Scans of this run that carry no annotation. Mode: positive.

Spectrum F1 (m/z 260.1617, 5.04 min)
258.152 42
252.951 26
186.057 29
176.063 19
175.139 26
175.062 100
174.052 19
162.056 16
130.065 16
120.039 15

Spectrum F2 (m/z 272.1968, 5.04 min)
272.199 100
270.182 24
187.045 7
186.092 10
185.084 11
184.080 20
175.061 11
173.078 8
172.073 12
159.067 38

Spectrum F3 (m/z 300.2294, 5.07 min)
300.232 100
298.217 40
198.091 5
186.088 5
185.082 11
184.077 20
172.074 32
168.081 6
160.071 8
159.068 32

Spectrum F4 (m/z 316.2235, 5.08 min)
316.227 100
314.211 90
263.118 12
245.105 44
202.092 14
201.070 15
188.065 29
175.065 41
162.056 13
146.062 13

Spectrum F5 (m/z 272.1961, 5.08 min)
270.188 17
241.130 10
200.952 12
187.104 8
186.085 11
185.082 20
184.077 17
173.076 14
172.077 18
159.069 100

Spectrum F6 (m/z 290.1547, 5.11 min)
288.196 100
271.108 5
263.118 6
203.054 4
188.069 14
185.034 4
177.059 4
176.068 8
175.062 25
147.064 6

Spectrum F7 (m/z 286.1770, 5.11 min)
286.179 100
188.071 13
187.054 8
186.056 56
176.061 9
175.061 32
174.052 12
172.077 9
147.068 12
146.059 15

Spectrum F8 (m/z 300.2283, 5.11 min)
300.233 100
298.216 91
224.960 7
186.087 10
185.083 18
184.077 25
173.080 8
172.076 25
168.075 8
159.069 21

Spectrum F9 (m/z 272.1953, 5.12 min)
270.186 53
253.072 18
185.073 21
184.075 100
176.068 19
173.078 21
172.076 40
159.067 27
158.907 17
146.063 17

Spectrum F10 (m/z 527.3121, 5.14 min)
527.316 100
382.263 10
381.261 59
357.187 65
211.130 37
209.084 11
193.115 12
187.051 22
112.994 9
85.025 11

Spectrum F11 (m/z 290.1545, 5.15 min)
288.198 100
264.122 6
209.086 8
198.089 5
189.077 9
188.069 6
175.062 22
159.073 6
147.068 6
146.053 5

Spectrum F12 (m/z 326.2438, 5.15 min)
326.248 100
324.233 52
199.092 7
198.093 25
186.093 12
185.081 9
184.074 18
172.075 50
160.070 7
159.067 24

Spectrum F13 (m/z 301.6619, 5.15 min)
299.218 60
201.115 21
186.088 55
185.081 22
175.068 43
173.078 59
172.073 56
161.068 21
160.074 22
159.065 100

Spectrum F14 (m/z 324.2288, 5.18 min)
324.231 100
199.094 12
198.091 45
186.092 13
185.079 18
184.074 36
183.069 8
172.075 64
160.074 22
159.068 34

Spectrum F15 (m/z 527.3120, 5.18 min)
410.178 20
382.265 16
381.264 100
359.211 18
358.187 16
357.189 58
355.163 15
263.056 21
212.137 22
211.130 27

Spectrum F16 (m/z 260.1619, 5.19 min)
260.164 100
188.064 6
186.059 5
176.059 5
175.060 28
173.086 5
154.067 5
147.063 11
132.043 5
106.038 5

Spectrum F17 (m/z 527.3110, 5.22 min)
527.316 100
433.244 7
382.262 8
381.265 60
357.189 27
313.200 8
212.127 12
211.134 35
187.060 6
169.043 10

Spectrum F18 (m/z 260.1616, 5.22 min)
260.165 100
258.147 11
188.074 20
176.059 6
175.062 51
169.034 5
162.056 5
158.064 7
147.066 7
146.057 19

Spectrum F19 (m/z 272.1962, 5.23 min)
270.187 71
198.080 30
185.083 55
184.074 70
175.066 50
172.071 75
160.066 36
159.064 100
146.064 34
130.065 36

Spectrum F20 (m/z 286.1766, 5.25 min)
239.924 14
203.927 11
200.068 29
188.069 16
187.060 31
186.053 100
176.068 21
175.060 88
147.067 16
146.058 29

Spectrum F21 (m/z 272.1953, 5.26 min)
270.185 100
198.080 12
186.085 11
185.079 13
184.080 28
183.054 11
172.069 20
160.074 12
159.069 49
158.056 14

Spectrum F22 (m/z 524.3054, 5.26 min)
391.166 23
381.258 100
357.184 68
313.139 18
305.134 44
263.122 15
245.103 16
211.130 53
203.018 21
153.127 17

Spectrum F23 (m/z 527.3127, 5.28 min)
527.317 100
382.268 18
381.261 56
358.193 10
357.188 54
263.118 10
245.102 11
211.131 43
187.058 10
169.045 10

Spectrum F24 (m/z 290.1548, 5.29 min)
288.197 100
263.122 16
245.106 31
233.101 13
227.091 20
221.095 17
209.087 15
203.096 22
188.070 17
175.062 77

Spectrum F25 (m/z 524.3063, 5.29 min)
433.243 17
391.169 17
381.262 66
357.188 100
331.153 17
263.047 29
245.103 17
245.043 21
211.130 34
85.027 19

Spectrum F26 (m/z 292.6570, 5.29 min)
263.118 15
247.145 16
245.104 100
227.101 37
221.102 27
217.076 15
203.067 24
144.045 18
120.025 16
102.014 16

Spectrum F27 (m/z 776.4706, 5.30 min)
755.490 25
562.304 23
561.291 100
544.274 28
543.290 61
409.177 19
329.132 18
245.105 39
158.987 18
129.056 42

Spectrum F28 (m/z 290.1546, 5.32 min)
288.195 100
245.105 6
217.104 5
204.064 5
188.072 5
176.070 5
175.059 23
170.047 5
116.985 6
116.070 6

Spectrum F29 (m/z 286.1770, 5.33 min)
286.180 100
201.079 14
200.064 13
199.059 9
188.068 34
187.063 11
186.058 61
175.063 45
160.034 10
147.066 21

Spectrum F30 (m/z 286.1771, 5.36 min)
286.176 100
225.113 8
201.079 8
200.070 11
189.009 6
188.070 20
187.054 7
186.056 46
175.062 53
146.064 13

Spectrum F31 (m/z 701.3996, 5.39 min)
701.409 100
555.350 35
537.209 9
503.243 28
410.296 19
409.290 71
316.109 13
315.107 45
211.137 8
203.020 8

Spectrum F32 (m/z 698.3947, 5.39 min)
555.351 27
503.243 44
409.293 91
391.090 20
315.103 100
263.045 50
245.036 37
185.017 23
171.141 20
85.026 49

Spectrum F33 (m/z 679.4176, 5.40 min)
275.110 16
239.091 19
199.170 86
182.159 15
181.158 68
171.137 85
163.148 52
153.127 100
135.115 23
97.061 11

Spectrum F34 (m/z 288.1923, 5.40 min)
288.192 100
286.180 80
188.074 19
187.060 13
186.055 33
176.059 9
175.063 46
174.052 13
147.067 24
146.062 9

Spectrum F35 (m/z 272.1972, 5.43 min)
272.200 100
270.184 12
186.085 8
185.086 8
184.077 14
173.086 13
172.072 22
160.074 8
159.064 30
83.084 8

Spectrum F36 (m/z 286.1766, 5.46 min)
286.179 74
200.069 21
196.183 12
188.069 30
186.052 100
176.069 17
175.063 53
158.898 11
147.067 15
146.064 27

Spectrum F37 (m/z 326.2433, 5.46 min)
326.247 100
271.123 11
252.110 8
245.104 7
185.091 13
184.071 20
182.098 8
172.079 15
159.069 18
144.045 7

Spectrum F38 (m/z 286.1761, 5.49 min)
202.083 18
200.068 21
188.071 31
186.054 100
175.063 79
163.096 13
162.056 13
158.056 17
147.060 13
98.978 15

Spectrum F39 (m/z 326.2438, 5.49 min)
326.245 100
271.115 12
263.107 8
245.099 12
233.082 7
221.105 10
209.121 8
185.081 13
184.078 19
159.069 14

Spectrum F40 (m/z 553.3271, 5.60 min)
409.285 24
408.282 20
407.272 100
358.195 22
357.188 95
331.138 15
305.123 14
271.122 15
211.131 85
187.055 18

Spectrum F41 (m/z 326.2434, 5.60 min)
326.248 100
273.137 8
229.080 7
203.091 13
185.082 13
184.076 28
173.081 8
172.075 22
168.076 8
159.067 31

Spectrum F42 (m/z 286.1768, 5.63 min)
286.179 100
200.067 19
188.069 48
187.051 24
186.057 65
185.112 17
176.070 18
175.064 72
159.063 16
147.062 29

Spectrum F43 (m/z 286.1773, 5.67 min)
202.084 16
188.069 27
187.052 17
186.055 100
182.073 16
175.063 84
146.057 17
132.043 20
130.073 14
103.053 19

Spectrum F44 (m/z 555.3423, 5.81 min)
410.293 38
409.289 84
386.233 15
385.216 68
358.191 21
357.191 100
239.158 15
215.099 13
212.137 14
211.133 42

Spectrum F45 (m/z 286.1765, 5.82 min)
286.180 71
228.097 12
203.082 11
202.095 11
188.064 16
186.056 100
177.076 12
175.062 51
159.068 11
158.096 13

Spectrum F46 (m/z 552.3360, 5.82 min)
409.290 100
385.221 26
357.192 82
340.318 34
287.123 22
255.133 25
245.036 31
239.162 32
211.131 75
98.972 19

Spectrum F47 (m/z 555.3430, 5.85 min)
555.347 100
410.299 16
409.292 72
391.156 15
385.220 20
357.197 66
329.123 16
325.192 12
212.128 17
187.052 16

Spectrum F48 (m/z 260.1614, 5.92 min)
260.164 100
258.195 8
257.267 7
202.083 7
188.066 30
186.057 12
175.061 23
148.066 7
146.061 11
111.118 8

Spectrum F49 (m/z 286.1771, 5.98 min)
286.178 100
210.007 11
198.089 10
188.066 13
186.058 48
185.076 16
184.065 11
177.067 11
175.062 50
146.049 12

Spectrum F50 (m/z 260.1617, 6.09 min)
260.164 100
189.074 12
188.073 25
176.063 9
175.065 35
174.044 10
162.056 7
161.043 10
154.970 8
146.060 26

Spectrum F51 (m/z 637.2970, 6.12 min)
637.297 20
582.241 28
581.242 100
525.178 28
469.120 23
394.090 14
393.082 23
338.033 11
337.024 55
239.046 14

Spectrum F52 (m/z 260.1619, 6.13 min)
260.163 100
258.156 9
188.071 26
175.063 56
174.052 9
162.064 6
158.064 6
147.062 15
146.057 7
116.009 9

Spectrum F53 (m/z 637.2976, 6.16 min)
637.306 17
582.240 40
581.244 100
525.183 65
469.119 16
393.085 51
338.032 20
337.022 82
239.041 19
147.117 25

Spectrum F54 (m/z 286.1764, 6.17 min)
286.179 100
284.205 14
222.082 9
202.084 16
201.079 17
188.071 22
186.053 50
176.068 12
175.059 47
159.065 13

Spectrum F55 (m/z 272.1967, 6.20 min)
272.200 100
270.185 35
225.946 10
186.079 17
184.074 17
175.063 16
172.073 18
159.068 49
146.064 8
132.080 7

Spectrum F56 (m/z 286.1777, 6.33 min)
286.181 100
202.070 9
200.077 16
188.072 18
186.056 51
175.059 25
174.052 18
170.097 9
162.051 8
146.060 9

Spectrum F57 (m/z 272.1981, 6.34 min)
272.198 100
270.186 70
204.164 9
185.082 20
184.073 51
173.083 8
172.077 35
169.084 10
160.070 14
159.067 24

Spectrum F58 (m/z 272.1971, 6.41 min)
270.187 100
228.136 13
204.984 14
187.095 13
186.086 15
184.077 59
175.063 24
172.078 26
159.071 79
158.060 12

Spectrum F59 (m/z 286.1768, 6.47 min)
286.181 100
284.203 16
188.068 48
187.051 14
186.055 53
175.064 41
174.052 15
162.056 11
147.063 16
104.052 12

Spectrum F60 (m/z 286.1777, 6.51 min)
286.180 100
284.302 26
284.204 34
257.809 11
187.055 28
186.058 65
177.067 11
175.060 52
159.067 11
148.075 19

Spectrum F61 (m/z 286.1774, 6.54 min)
286.180 100
202.092 11
198.089 11
188.059 18
187.057 14
186.054 38
175.062 50
174.059 18
147.069 12
146.059 12

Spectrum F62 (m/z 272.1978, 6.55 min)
270.183 94
198.089 29
188.073 29
186.088 16
185.086 100
184.074 71
172.080 99
160.066 25
159.068 95
146.064 18

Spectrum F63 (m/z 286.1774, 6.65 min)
286.178 100
198.089 21
188.075 21
186.054 82
184.067 13
175.062 48
174.052 14
147.066 15
146.058 20
105.055 12

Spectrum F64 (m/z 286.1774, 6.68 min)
286.179 100
230.123 14
200.070 14
190.080 12
188.071 20
187.051 18
186.055 58
184.073 12
175.060 43
146.056 20

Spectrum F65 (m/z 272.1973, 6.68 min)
270.183 62
218.930 12
217.104 13
216.110 14
186.077 14
184.073 39
173.083 31
172.075 49
169.097 22
159.067 100

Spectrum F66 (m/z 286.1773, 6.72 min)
286.179 100
284.192 7
212.072 7
199.095 16
189.073 9
188.071 26
186.053 62
175.061 40
174.053 7
146.057 11

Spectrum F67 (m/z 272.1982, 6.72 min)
272.200 100
270.187 30
186.091 15
185.085 9
184.071 29
175.064 13
174.083 8
172.076 13
160.071 7
159.068 44

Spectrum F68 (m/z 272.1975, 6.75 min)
270.321 26
270.188 99
186.085 27
185.083 69
184.077 70
175.062 40
174.053 34
173.085 31
172.075 100
159.067 100

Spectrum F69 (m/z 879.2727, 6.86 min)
474.105 6
473.101 35
472.106 18
471.105 100
286.038 4
172.113 23
116.052 6

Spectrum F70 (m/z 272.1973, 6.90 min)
272.198 100
270.182 29
214.128 8
186.093 9
185.081 20
184.076 19
175.066 8
172.074 25
160.066 12
159.071 23

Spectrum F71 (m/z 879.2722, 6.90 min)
475.100 3
474.106 6
473.100 41
472.109 14
471.102 100
286.031 8
173.115 5
172.113 34
128.141 5
116.052 5

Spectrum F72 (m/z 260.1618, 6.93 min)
260.166 100
189.073 4
188.071 16
186.055 10
176.057 4
175.062 64
172.073 6
159.067 9
154.075 4
146.053 6

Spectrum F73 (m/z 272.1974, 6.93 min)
272.199 100
270.184 33
185.079 27
184.079 42
175.061 17
173.075 10
172.071 27
169.082 14
168.075 13
159.066 32

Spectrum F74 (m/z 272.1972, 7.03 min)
272.201 100
270.185 68
188.065 7
186.083 14
185.080 30
184.076 38
172.079 13
168.075 6
160.071 6
159.067 28

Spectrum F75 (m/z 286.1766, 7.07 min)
284.343 8
201.076 10
188.069 20
186.055 100
176.066 10
175.063 57
174.052 14
147.067 13
146.059 20
130.066 7

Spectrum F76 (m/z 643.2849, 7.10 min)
643.292 100
403.262 3
345.144 3
314.233 4
283.266 4
271.231 3
260.169 3
235.047 3
224.062 3
149.123 3

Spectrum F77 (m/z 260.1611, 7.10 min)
260.163 100
258.157 8
201.061 4
188.068 21
186.052 9
176.060 8
175.062 62
159.060 5
158.056 5
157.048 5

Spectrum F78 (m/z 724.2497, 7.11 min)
722.365 6
721.352 16
685.234 36
684.237 36
683.231 100
669.202 9
668.208 6
667.202 14
359.048 8
319.143 7

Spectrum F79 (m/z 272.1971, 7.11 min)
272.200 100
270.187 50
186.087 11
185.086 16
184.075 24
183.063 6
172.074 38
160.066 11
159.066 35
158.064 6

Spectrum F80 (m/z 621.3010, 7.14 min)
509.184 42
453.112 41
397.062 27
335.177 21
286.174 23
279.112 42
271.204 18
224.053 18
223.051 100
215.142 17

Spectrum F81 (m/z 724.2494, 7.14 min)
686.233 14
685.229 35
684.236 30
683.230 100
669.184 6
667.198 16
417.117 6
415.099 6
399.080 10
359.045 7

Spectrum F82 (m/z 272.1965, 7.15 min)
272.200 100
270.184 52
186.086 6
185.082 18
184.074 31
173.082 4
172.074 13
168.088 6
159.065 30
158.185 5

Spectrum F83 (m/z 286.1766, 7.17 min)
286.180 100
202.083 11
201.079 10
200.075 10
188.067 22
186.056 40
175.063 44
159.069 8
147.069 16
146.061 11

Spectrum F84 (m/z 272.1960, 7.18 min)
272.199 100
270.187 30
186.088 10
185.082 22
184.076 36
173.085 7
172.077 13
160.072 4
159.068 48
158.059 4

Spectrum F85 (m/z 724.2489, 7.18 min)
686.226 11
685.226 52
684.231 24
683.230 100
669.192 15
667.198 16
415.112 6
360.040 8
241.195 6
223.052 6

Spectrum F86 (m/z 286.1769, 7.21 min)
286.180 100
202.083 8
201.075 8
188.065 10
187.056 9
186.054 69
175.063 51
147.067 9
146.057 9
132.053 9

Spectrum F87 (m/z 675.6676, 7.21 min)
339.344 23
338.341 100
322.316 15
321.314 29
303.304 21
226.222 7
198.184 8
177.158 8
111.109 10
83.084 10

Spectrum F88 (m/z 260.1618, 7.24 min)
260.165 100
188.069 18
186.052 8
176.067 8
175.062 62
162.056 8
160.072 6
159.069 6
147.065 4
146.059 4

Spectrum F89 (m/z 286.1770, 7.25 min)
286.178 100
202.082 8
201.079 12
188.068 21
186.055 65
176.068 12
175.062 30
162.055 7
159.065 8
146.060 13

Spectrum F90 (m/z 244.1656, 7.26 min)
231.110 31
197.068 33
184.070 53
175.063 53
173.095 30
172.073 81
160.074 21
159.064 100
152.032 31
146.041 28

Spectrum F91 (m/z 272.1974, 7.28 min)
270.188 100
198.090 15
186.087 20
185.083 43
184.077 92
173.078 18
172.076 54
168.083 16
160.067 29
159.068 93

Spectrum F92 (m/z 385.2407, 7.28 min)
385.245 35
275.120 14
274.128 17
273.122 100
205.195 6
162.987 6
160.996 73
142.116 6
118.970 11
102.009 23

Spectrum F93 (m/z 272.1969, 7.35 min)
272.200 100
270.183 50
198.087 5
187.095 6
186.077 8
184.075 47
173.078 9
172.074 38
168.081 10
159.065 38

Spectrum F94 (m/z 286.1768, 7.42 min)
286.180 100
200.074 9
198.089 8
188.073 10
187.052 7
186.054 50
175.064 35
174.052 8
173.078 7
146.057 14

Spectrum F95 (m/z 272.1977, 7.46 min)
272.200 100
270.184 42
188.073 7
186.089 9
185.084 23
184.075 47
175.061 10
172.075 31
159.072 19
147.067 9

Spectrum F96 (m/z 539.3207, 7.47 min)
537.398 100
497.286 9
492.267 9
441.291 9
426.816 7
370.212 12
369.222 8
343.205 7
286.197 13
102.091 15

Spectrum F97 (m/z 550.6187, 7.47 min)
385.191 68
379.172 71
298.344 47
286.178 59
244.129 62
195.078 100
170.014 62
130.160 74

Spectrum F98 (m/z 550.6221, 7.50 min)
550.630 100
548.358 4
497.295 21
484.212 6
313.179 8
299.348 6
298.343 36
291.188 7
288.194 7
244.129 7

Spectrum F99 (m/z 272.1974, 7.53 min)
270.181 71
216.101 18
187.100 16
185.085 56
184.078 52
175.072 25
173.095 20
172.076 100
159.066 81
120.046 23

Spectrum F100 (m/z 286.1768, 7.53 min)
284.311 11
268.335 11
241.180 11
188.074 39
187.054 28
186.057 100
175.062 84
160.077 11
147.071 13
146.042 12

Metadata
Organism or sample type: Pseudomonas aeruginosa
Instrument: microTOF LC
Study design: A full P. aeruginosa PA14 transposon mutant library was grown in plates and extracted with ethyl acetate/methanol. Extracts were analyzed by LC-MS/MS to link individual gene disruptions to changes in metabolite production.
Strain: PA14
Extract: ethyl acetate/methanol
Genotype: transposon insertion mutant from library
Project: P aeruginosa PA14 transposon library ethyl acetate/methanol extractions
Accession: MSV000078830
